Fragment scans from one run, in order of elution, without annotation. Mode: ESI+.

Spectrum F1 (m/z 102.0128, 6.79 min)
60.9860[999]
61.0142[42]
62.9297[109]

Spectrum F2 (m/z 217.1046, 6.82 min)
93.9675[104]
98.9877[185]
99.9603[97]
111.0433[999]
118.9194[339]
130.1208[289]
136.9280[411]
153.0113[178]
182.1604[63]
198.0192[429]
199.9335[297]
217.1034[179]

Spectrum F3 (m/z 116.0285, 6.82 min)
60.9867[999]
61.0277[138]
76.9462[62]
86.9087[327]
90.9021[646]
90.9433[61]

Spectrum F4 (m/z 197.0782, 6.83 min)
74.0001[226]
84.9583[931]
96.9594[999]
113.9625[444]
120.9513[685]
120.9744[147]
138.9639[700]
151.0388[369]
162.9331[110]
163.0604[554]
193.1872[204]

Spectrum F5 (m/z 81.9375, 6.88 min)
65.9630[964]
65.9869[106]
81.9366[999]

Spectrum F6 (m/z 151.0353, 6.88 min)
66.0182[115]
66.9315[87]
67.0178[72]
68.9821[999]
69.9835[196]
70.9795[179]
78.9498[81]

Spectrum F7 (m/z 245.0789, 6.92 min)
84.9582[157]
106.0841[519]
106.1130[58]
126.1123[165]
136.9600[550]
155.9655[531]
156.8663[687]
156.9043[58]
160.8952[682]
188.9071[999]
226.9335[77]

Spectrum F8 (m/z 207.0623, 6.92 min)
116.0922[437]
116.9605[581]
120.0789[484]
123.0102[475]
125.0274[318]
127.9534[738]
132.9007[665]
133.9040[476]
137.8791[709]
140.9092[330]
149.9041[999]
150.9069[339]
151.0041[444]
169.0183[676]

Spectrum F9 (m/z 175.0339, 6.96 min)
62.9826[70]
65.0363[825]
65.0576[77]
70.0639[528]
70.0867[50]
92.9009[999]
92.9248[58]
93.0005[104]
102.9539[569]
103.0507[390]
113.0687[292]
118.9170[206]
134.8912[347]

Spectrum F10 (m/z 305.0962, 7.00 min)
113.0700[73]
123.0117[105]
140.8950[101]
169.0147[95]
175.0338[999]
176.0360[152]
205.0472[73]
216.8685[61]

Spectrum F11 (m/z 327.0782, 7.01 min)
62.9820[81]
67.0518[100]
113.0578[106]
139.9950[71]
156.0050[64]
175.0337[999]
176.0369[242]
206.9562[121]
236.9049[96]
241.1633[45]

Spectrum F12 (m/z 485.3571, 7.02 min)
169.0130[125]
184.1693[999]
284.9622[274]
305.1634[330]
311.9153[472]
315.7711[66]
337.0279[214]
344.0344[164]
352.8800[170]
362.1480[71]
403.0549[94]
451.0990[128]
474.4196[90]
485.3565[997]

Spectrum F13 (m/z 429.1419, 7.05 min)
125.0258[51]
151.0035[56]
152.0091[90]
169.0168[999]
175.0302[51]
269.9471[77]
292.9901[149]
299.0786[737]
300.0786[132]
305.0810[132]
369.0567[47]

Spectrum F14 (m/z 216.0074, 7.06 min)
67.0527[147]
95.0481[353]
101.0583[144]
104.9067[142]
109.9444[150]
109.9805[999]
111.9120[246]
114.0629[249]
136.9291[211]
139.9909[184]
155.0264[344]
158.1152[150]
173.0409[126]
197.9850[137]

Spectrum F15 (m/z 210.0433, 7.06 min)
80.9993[105]
96.9949[154]
105.0316[99]
110.0487[97]
122.9689[186]
123.0096[281]
125.0273[182]
138.9638[125]
141.0204[113]
151.0049[251]
152.9779[113]
163.9921[187]
169.0169[999]
170.0201[180]

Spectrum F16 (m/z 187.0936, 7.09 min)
97.9617[812]
101.9651[197]
102.0018[50]
102.9544[999]
102.9982[74]
109.9639[456]
109.9930[51]
115.0581[369]
123.1307[124]
139.8419[134]
187.0899[541]

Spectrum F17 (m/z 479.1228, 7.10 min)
113.0603[207]
169.0153[134]
175.0341[999]
226.0165[79]
262.0757[66]
287.9601[120]
323.0612[130]
323.9484[61]
327.0784[456]
328.0773[123]
352.9953[97]
354.9828[91]
356.8369[88]
433.0719[99]

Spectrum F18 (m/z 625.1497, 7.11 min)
321.0558[94]
360.2021[100]
401.9469[64]
436.9197[105]
473.1039[999]
474.0811[146]
474.1079[274]
478.0650[45]
509.7845[61]
521.8184[48]
587.0278[62]
608.2903[117]
609.8683[94]
625.1472[188]

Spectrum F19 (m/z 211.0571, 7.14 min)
81.0670[557]
82.0620[342]
82.9490[125]
96.9591[125]
97.9652[246]
104.0305[98]
125.0291[999]
125.0763[113]
126.9684[298]
149.0590[436]
152.9774[351]
164.9832[320]
169.0145[510]
170.0198[283]

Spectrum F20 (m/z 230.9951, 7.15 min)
81.0004[684]
109.9806[509]
110.9785[370]
112.0740[540]
113.0587[378]
118.9596[441]
122.0938[812]
129.0483[493]
132.9870[461]
155.0259[999]
156.0136[881]
156.0264[596]
169.0172[368]
169.0927[393]

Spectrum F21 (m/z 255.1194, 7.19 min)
84.9584[820]
109.9804[884]
120.0790[378]
125.9745[573]
139.9910[999]
140.1284[273]
140.9131[341]
152.0700[365]
175.0838[439]
179.0012[467]
193.0322[429]
198.9301[574]
200.0076[611]
203.0718[548]

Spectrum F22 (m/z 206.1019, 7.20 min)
81.0535[781]
84.9607[999]
94.9725[482]
97.0633[470]
101.0158[578]
103.0359[457]
117.1518[253]
125.0578[793]
128.8933[879]
132.8875[390]
137.0254[257]
147.9108[470]
149.9043[342]
165.0759[984]

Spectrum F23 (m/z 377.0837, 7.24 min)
96.9277[54]
126.9523[168]
126.9927[11]
134.1660[80]
192.0291[113]
210.8910[78]
214.0195[36]
214.0341[21]
273.2874[66]
296.8437[177]
312.9100[82]
312.9412[26]
334.1893[17]
377.0840[999]

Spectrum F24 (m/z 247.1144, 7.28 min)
60.0556[216]
74.9315[743]
98.0603[384]
98.9217[233]
130.1315[189]
133.9825[435]
155.8549[250]
157.8952[308]
170.0784[376]
173.8735[114]
188.8993[811]
189.1005[999]
198.9264[356]
233.2131[109]

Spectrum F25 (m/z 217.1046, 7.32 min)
84.0435[608]
110.9805[332]
113.9063[835]
118.9169[660]
122.0846[258]
122.1098[77]
135.0411[182]
136.9289[808]
138.9439[999]
138.9932[69]
142.1218[169]
155.0730[295]
194.9360[213]
217.1037[933]

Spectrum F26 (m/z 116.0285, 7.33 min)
72.9367[999]
72.9707[41]
74.9998[399]
90.9034[107]
90.9775[135]

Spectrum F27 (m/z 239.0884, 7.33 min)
65.0377[672]
113.0064[310]
127.9891[262]
134.9873[621]
135.0209[170]
152.9033[573]
163.0874[595]
164.1021[999]
172.8620[597]
179.8840[271]
200.8644[836]
200.9243[809]
221.1283[468]
223.0919[417]

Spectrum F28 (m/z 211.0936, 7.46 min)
62.8955[76]
95.0078[540]
95.0394[64]
95.0608[330]
96.9609[999]
96.9936[54]
107.0843[984]
107.1362[74]
110.0623[489]
113.9376[688]
127.0256[97]
141.0096[400]
175.9173[306]
183.9515[150]

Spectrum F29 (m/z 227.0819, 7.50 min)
70.9582[427]
84.9580[618]
84.9831[72]
85.0250[228]
87.0802[197]
95.0483[544]
95.0665[140]
96.0676[977]
96.0989[91]
119.1219[52]
163.1184[778]
221.0045[999]

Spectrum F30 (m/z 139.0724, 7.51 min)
68.9423[339]
72.9371[162]
77.0358[85]
93.0440[236]
95.9728[197]
97.9687[999]
98.0930[42]
98.8956[108]
100.9318[208]

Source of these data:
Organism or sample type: Homo sapiens
Mass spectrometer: 6540 Q-TOF LC/MS
Study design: Human MAIT cells from healthy donors were stimulated for 16 h with cytokines (IL-12/IL-18), anti-CD3/CD28 antibodies or both, and compared with unstimulated cells. The study asks how TCR-dependent and TCR-independent stimulation change the intracellular metabolome.
Preparation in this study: Intracellular metabolites extracted with cold acetonitrile/water and methanol:ACN:water; HSS T3 C18 reversed-phase UPLC, Agilent 6540 Q-TOF, positive mode, data-dependent MS/MS.
This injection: time: 16 h; treatment: unstimulated control; material: MAIT cells (CD161+ TCR Va7.2+), intracellular extract
Dataset: Metabolomics Workbench ST001653 - GNPS Mucosal-Associated-Invariant-T (MAIT) cells stimulated with IL-12/IL-12, anti-CD3/CD28 or both for 16 hours
